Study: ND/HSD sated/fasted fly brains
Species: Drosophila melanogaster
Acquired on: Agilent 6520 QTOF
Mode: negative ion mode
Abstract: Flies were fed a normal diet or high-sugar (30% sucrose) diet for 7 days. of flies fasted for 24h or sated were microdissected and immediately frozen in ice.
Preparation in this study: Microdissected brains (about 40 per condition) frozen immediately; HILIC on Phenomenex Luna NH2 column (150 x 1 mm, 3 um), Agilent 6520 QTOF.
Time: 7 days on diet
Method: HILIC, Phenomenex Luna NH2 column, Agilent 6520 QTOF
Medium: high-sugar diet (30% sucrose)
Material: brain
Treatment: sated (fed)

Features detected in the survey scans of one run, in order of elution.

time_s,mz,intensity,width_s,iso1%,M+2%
937,209.978,1.6e3,16,-,-
937,303.022,1.3e3,9,-,-
937,325.010,1.0e3,13,-,-
937,346.987,9.6e2,11,-,-
937,114.021,8.7e2,6,-,-
937,381.912,8.1e2,15,-,-
938,115.004,2.2e3,14,-,-
938,88.041,1.1e3,16,-,-
938,287.956,9.3e2,14,-,-
939,291.925,7.8e2,10,-,-
942,156.987,1.2e3,27,-,-
942,258.920,9.5e2,13,-,-
944,880.017,2.6e3,4,-,-
944,1002.926,1.4e3,11,-,-
944,1030.015,1.2e3,25,-,-
949,301.066,1.3e3,17,-,-
949,353.036,8.5e2,12,-,-
950,289.966,1.7e3,15,-,-
950,301.972,9.2e2,11,-,-
951,223.993,1.7e3,13,-,-
951,315.082,1.4e3,9,-,-
952,208.018,9.3e2,21,-,-
952,273.993,8.0e2,13,-,-
953,562.035,2.6e3,11,21,-
953,331.055,9.8e2,11,-,-
953,171.138,8.2e2,33,-,-
953,684.083,8.2e2,15,-,-
954,578.009,1.8e3,14,19,-
954,292.891,1.2e3,8,-,-
954,305.938,7.9e2,15,-,-
956,310.890,1.1e3,13,-,-
957,223.991,8.3e2,7,-,-
958,174.955,1.8e3,16,-,-
959,156.987,8.7e2,8,-,-
962,258.920,9.9e2,12,-,-
962,214.927,9.7e2,15,-,-
965,326.850,1.1e3,32,-,-
966,270.878,1.0e3,22,-,-
967,174.952,1.6e3,12,-,-
968,156.945,2.0e3,18,-,-
